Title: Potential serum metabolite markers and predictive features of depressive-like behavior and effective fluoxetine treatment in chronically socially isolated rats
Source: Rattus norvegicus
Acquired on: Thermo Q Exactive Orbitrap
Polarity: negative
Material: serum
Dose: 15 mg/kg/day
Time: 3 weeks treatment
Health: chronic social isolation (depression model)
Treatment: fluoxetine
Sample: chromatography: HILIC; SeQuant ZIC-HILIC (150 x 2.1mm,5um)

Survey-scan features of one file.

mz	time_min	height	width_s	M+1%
290.034	7.39	5.8e4	10	-
269.088	7.39	2.5e4	23	-
175.073	7.39	1.9e4	26	-
159.870	7.39	1.8e4	20	-
138.861	7.39	1.7e4	63	-
132.068	7.39	1.4e4	33	-
103.041	7.44	5.3e5	83	-
92.035	7.44	5.3e5	30	-
197.809	7.44	2.8e5	17	-
195.811	7.44	2.3e5	17	-
199.806	7.44	1.3e5	17	-
155.875	7.44	1.2e5	23	-
89.003	7.44	8.5e4	13	-
187.862	7.44	8.0e4	17	-
164.837	7.44	7.5e4	13	-
322.096	7.44	7.3e4	30	-
189.859	7.44	5.7e4	17	-
157.873	7.44	5.3e4	23	-
257.819	7.44	4.2e4	13	-
255.822	7.44	4.1e4	17	-
330.029	7.44	3.9e4	10	-
164.040	7.44	3.7e4	13	-
138.032	7.44	3.6e4	13	-
93.010	7.44	3.1e4	37	-
141.869	7.44	3.0e4	17	-
143.866	7.44	3.0e4	17	-
201.803	7.44	2.9e4	17	-
808.513	7.44	2.5e4	20	-
127.016	7.44	2.1e4	40	-
232.932	7.44	2.0e4	77	-
185.013	7.44	1.9e4	13	-
214.881	7.44	1.8e4	17	-
137.906	7.44	1.3e4	50	-
99.046	7.44	1.2e4	100	-
277.073	7.44	1.2e4	23	-
145.943	7.44	1.1e4	17	-
134.037	7.44	8.8e3	50	-
362.875	7.44	8.1e3	30	-
418.027	7.50	3.9e5	13	17
205.997	7.50	2.7e5	13	16
810.529	7.50	2.2e5	13	45
401.000	7.50	1.9e5	13	-
178.816	7.50	1.8e5	10	-
78.918	7.50	1.7e5	10	-
321.044	7.50	1.6e5	13	-
430.027	7.50	1.1e5	13	-
522.320	7.50	1.1e5	13	-
200.995	7.50	8.6e4	13	-
422.982	7.50	6.6e4	13	-
431.098	7.50	6.4e4	13	-
413.000	7.50	6.4e4	13	-
288.620	7.50	5.9e4	23	55
127.089	7.50	2.8e4	17	-
157.012	7.50	2.8e4	23	-
110.001	7.50	1.2e4	50	-
412.964	7.55	3.7e5	13	15
166.001	7.55	2.7e5	13	16
206.977	7.55	2.2e5	13	-
206.790	7.55	2.2e5	13	-
252.043	7.55	1.3e5	13	-
333.007	7.55	1.2e5	13	-
419.135	7.55	1.1e5	13	-
435.253	7.55	5.7e4	16	-
481.236	7.55	3.8e4	16	-
164.073	7.55	3.5e4	23	-
236.057	7.55	3.4e4	33	-
434.946	7.55	3.2e4	13	-
437.267	7.55	2.8e4	20	-
788.543	7.55	2.7e4	13	-
448.038	7.55	2.3e4	16	-
362.102	7.55	1.8e4	13	-
252.055	7.61	4.7e5	10	-
333.653	7.61	4.2e5	10	-
239.565	7.61	2.0e5	10	-
294.065	7.61	1.6e5	10	-
201.822	7.61	1.0e5	26	-
206.987	7.61	9.7e4	13	-
199.824	7.61	6.2e4	26	-
265.852	7.61	4.5e4	20	-
89.016	7.61	4.3e4	73	-
194.997	7.61	3.4e4	13	-
204.052	7.61	2.9e4	20	-
198.962	7.61	2.6e4	17	-
89.007	7.61	1.6e4	30	-
75.009	7.66	2.0e5	57	-
304.680	7.66	2.0e5	17	-
258.982	7.66	1.8e5	23	-
260.980	7.66	1.7e5	23	-
180.843	7.66	8.5e4	17	-
409.236	7.66	8.5e4	23	30
186.944	7.66	6.5e4	17	-
267.850	7.66	5.7e4	20	-
308.676	7.66	5.7e4	17	-
288.975	7.66	5.6e4	20	-
148.905	7.66	4.6e4	17	-
126.032	7.66	4.5e4	20	-
390.022	7.66	3.2e4	13	-
369.614	7.66	2.8e4	13	-
209.856	7.66	1.3e4	23	-
371.609	7.72	5.1e5	17	-
182.826	7.72	5.1e5	17	-
389.668	7.72	4.4e5	13	-
145.015	7.72	4.4e5	17	-
391.666	7.72	4.1e5	13	-
220.767	7.72	3.7e5	23	-
379.600	7.72	3.5e5	17	-
126.924	7.72	3.3e5	13	-
449.008	7.72	3.2e5	13	-
124.926	7.72	3.2e5	13	-
451.006	7.72	3.2e5	13	-
513.162	7.72	2.6e5	17	23
184.824	7.72	2.5e5	17	-
537.162	7.72	2.4e5	17	24
180.828	7.72	2.3e5	17	-
302.682	7.72	1.8e5	17	-
306.678	7.72	1.7e5	17	-
393.664	7.72	1.7e5	13	-
369.082	7.72	1.7e5	13	-
387.671	7.72	1.6e5	13	-
226.761	7.72	1.5e5	26	-
178.845	7.72	1.1e5	20	-
290.695	7.72	9.7e4	17	-
215.003	7.72	6.7e4	23	-
303.681	7.72	5.9e4	17	-
184.946	7.72	5.3e4	17	-
305.679	7.72	5.1e4	17	-
392.021	7.72	4.7e4	17	-
286.977	7.72	4.7e4	23	-
146.907	7.72	4.2e4	17	-
431.011	7.72	2.8e4	13	-
94.006	7.72	2.2e4	26	-
215.770	7.72	1.9e4	13	-
233.155	7.72	1.7e4	110	-
118.017	7.72	1.6e4	73	-
118.006	7.72	1.6e4	80	-
261.007	7.77	2.0e5	13	-
345.019	7.77	1.7e5	17	-
347.017	7.77	1.7e5	17	-
308.077	7.77	8.9e4	10	-
78.938	7.77	7.1e4	13	-
274.996	7.77	5.8e4	13	-
228.972	7.77	4.9e4	23	-
272.998	7.77	4.6e4	13	-
285.707	7.83	4.9e5	13	-
265.093	7.83	2.3e5	20	-
287.008	7.83	1.7e5	13	-
341.088	7.83	1.6e5	13	-
289.702	7.83	1.4e5	20	-
274.002	7.83	1.1e5	13	-
434.022	7.83	7.5e4	13	-
447.059	7.83	6.5e4	17	-
301.770	7.83	5.2e4	13	-
337.039	7.83	4.6e4	17	-
135.031	7.83	3.9e4	50	-
170.998	7.88	2.9e5	13	-
207.995	7.88	2.1e5	17	14
187.039	7.88	2.0e5	20	-
304.013	7.88	1.3e5	17	-
416.995	7.88	6.9e4	13	-
89.016	7.88	6.9e4	27	-
89.034	7.88	6.2e4	17	-
241.093	7.88	5.7e4	20	-
366.123	7.88	4.9e4	23	-
250.039	7.88	4.0e4	26	-
223.000	7.88	3.0e4	13	-
430.032	7.88	2.2e4	20	-
524.278	7.94	4.5e5	13	-
89.022	7.94	2.9e5	16	-
178.816	7.94	2.4e5	16	-
106.982	7.94	1.8e5	13	-
176.818	7.94	1.8e5	16	-
526.294	7.94	1.7e5	13	-
144.104	7.94	1.7e5	13	-
180.814	7.94	1.4e5	16	-
73.030	7.94	1.2e5	16	-
125.992	7.94	1.1e5	13	-
79.957	7.94	5.7e4	10	-
122.977	7.94	4.5e4	13	-
167.003	7.94	4.0e4	13	-
93.010	7.94	3.1e4	27	-
529.313	7.94	3.1e4	20	-
235.926	7.94	1.4e4	37	-
346.081	7.99	5.0e5	13	-
262.129	7.99	2.4e5	13	-
504.309	7.99	1.7e5	20	-
188.094	7.99	1.6e5	13	-
506.325	7.99	1.5e5	13	-
494.325	7.99	1.5e5	13	-
160.041	7.99	1.0e5	16	-
255.080	7.99	6.9e4	20	-
387.286	7.99	6.7e4	16	-
283.263	7.99	6.5e4	13	-
89.003	7.99	6.1e4	30	-
508.341	7.99	4.8e4	20	-
240.979	7.99	2.9e4	27	-
303.233	7.99	2.2e4	13	-
194.083	7.99	1.3e4	90	-
165.057	7.99	1.2e4	97	-
178.978	7.99	1.0e4	27	-
156.006	7.99	8.8e3	20	-
